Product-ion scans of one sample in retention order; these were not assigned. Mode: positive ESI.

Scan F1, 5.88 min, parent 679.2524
365.136,10000
337.104,5483
366.138,2922
338.108,1361
367.146,272
339.110,201

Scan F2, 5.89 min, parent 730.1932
337.101,10000
117.086,6558
175.130,6196
338.106,3384
137.105,3293
166.125,3145
233.175,2964
186.121,2844
447.289,2786
215.147,2695
99.074,2455
235.165,2275
234.829,2156
485.834,1857
365.140,1826
118.091,1677
87.039,1647
157.119,1527
563.386,1527
204.140,1467
398.279,1437
244.162,1377
367.271,1377
564.371,1377
273.188,1288
115.070,1257
236.166,1257
376.266,1198

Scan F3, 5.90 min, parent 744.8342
337.105,10000
186.121,6639
711.651,5929
175.132,4868
117.085,4248
281.050,3628
365.137,3539
103.076,3363
267.169,3363
338.098,3274
381.992,3274
290.152,3098
168.104,2921
692.057,2921
159.120,2742
323.742,2742
712.322,2742
215.154,2654
554.885,2654
108.079,2566
324.035,2566
435.372,2477
438.785,2477
562.341,2477
217.178,2301
496.838,2301
599.445,2301
264.274,2212

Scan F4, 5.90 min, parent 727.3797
337.104,10000
87.038,4060
117.086,3440
166.125,2600
291.220,2302
233.171,1931
667.775,1906
99.072,1659
108.081,1659
253.848,1609
115.070,1436
175.136,1411
447.290,1361
338.107,1337
365.136,1312
668.458,1238
425.316,1114
119.091,1064
679.463,1015
137.102,966
661.443,966
682.179,966
514.360,941
262.188,916
337.252,916
339.116,916
157.110,891
723.608,891

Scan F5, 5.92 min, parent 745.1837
117.084,10000
175.129,7145
743.522,7145
337.109,6573
742.575,6573
743.204,5860
252.151,5714
742.555,5714
682.955,5000
157.097,4858
213.113,4858
81.026,4716
299.065,4428
389.268,4428
741.575,4428
416.335,4286
413.382,4144
712.131,4144
101.088,4000
210.113,4000
741.648,4000
416.297,3858
632.442,3858
369.745,3715
549.190,3715
175.101,3573
273.177,3573
581.427,3573

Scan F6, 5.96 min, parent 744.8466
744.849,10000
108.080,3136
117.080,2161
116.077,1949
389.261,1864
323.189,1779
429.086,1779
118.096,1737
686.686,1737
267.191,1568
359.224,1526
103.068,1483
175.139,1483
291.194,1483
441.299,1356
195.149,1314
743.031,1314
338.102,1272
718.483,1272
338.126,1228
707.246,1228
439.312,1186
217.115,1144
429.769,1144
482.035,1144
563.382,1144
684.505,1144
496.346,1102

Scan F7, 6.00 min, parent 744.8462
744.845,10000
175.125,1442
467.299,1276
137.105,1202
157.116,1109
101.088,1091
83.081,998
183.077,814
146.117,758
338.217,739
110.049,721
337.101,703
99.074,684
407.298,684
384.850,665
729.075,665
194.103,647
435.231,647
714.406,647
445.243,629
483.354,629
380.742,591
503.109,573
621.430,573
175.097,555
487.319,555
741.585,555
339.100,536

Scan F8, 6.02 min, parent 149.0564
149.057,10000
105.030,883
116.962,529
126.963,500

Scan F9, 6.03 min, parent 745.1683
745.175,10000
337.102,1562
99.073,1348
137.102,980
117.086,965
233.170,965
524.338,827
291.216,781
117.957,689
291.309,674
175.122,643
302.202,643
743.535,643
115.069,612
87.037,597
293.703,582
437.288,567
711.863,551
166.125,536
621.410,536
473.843,521
737.194,505
224.166,490
319.665,490
438.284,490
447.258,490
583.404,490
614.135,475

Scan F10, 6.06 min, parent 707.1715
365.135,10000
707.167,7114
366.142,3293
367.146,1212
371.105,889
430.093,850
361.027,723
374.097,674
159.138,596
372.102,528
301.058,508
337.099,489
356.054,459
175.134,440
357.065,430
372.121,420
300.066,401
445.119,391
448.114,381
262.176,352
341.036,342
81.029,332
474.852,313
447.114,303
362.026,293
391.057,293
343.017,284
326.735,274

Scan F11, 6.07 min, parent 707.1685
365.136,10000
707.171,5469
366.139,2817
373.100,1161
337.107,601
356.079,584
299.059,472
431.093,440
225.051,416
175.125,400
374.092,392
430.089,392
318.251,384
372.097,384
446.114,368
371.101,352
359.025,336
677.476,312
131.085,304
227.042,304
447.113,304
355.071,296
236.168,288
445.124,288
360.026,280
376.221,264
446.247,264
343.022,256

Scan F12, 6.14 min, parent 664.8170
175.129,10000
117.085,8486
108.080,8115
233.171,7407
137.104,7139
166.125,4141
291.221,3772
195.146,2761
224.168,2491
425.308,2390
99.078,2189
231.160,2087
115.068,1986
157.121,1953
292.220,1785
483.341,1683
176.133,1616
204.153,1582
349.240,1515
305.906,1482
551.332,1482
101.090,1381
408.296,1279
350.259,1246
79.060,1212
379.415,1145
607.398,1111
323.140,1077

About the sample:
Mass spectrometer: maXis
Study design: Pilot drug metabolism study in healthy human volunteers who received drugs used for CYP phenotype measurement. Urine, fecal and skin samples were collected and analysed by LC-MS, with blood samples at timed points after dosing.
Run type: blank
Title: DrugMetabolism
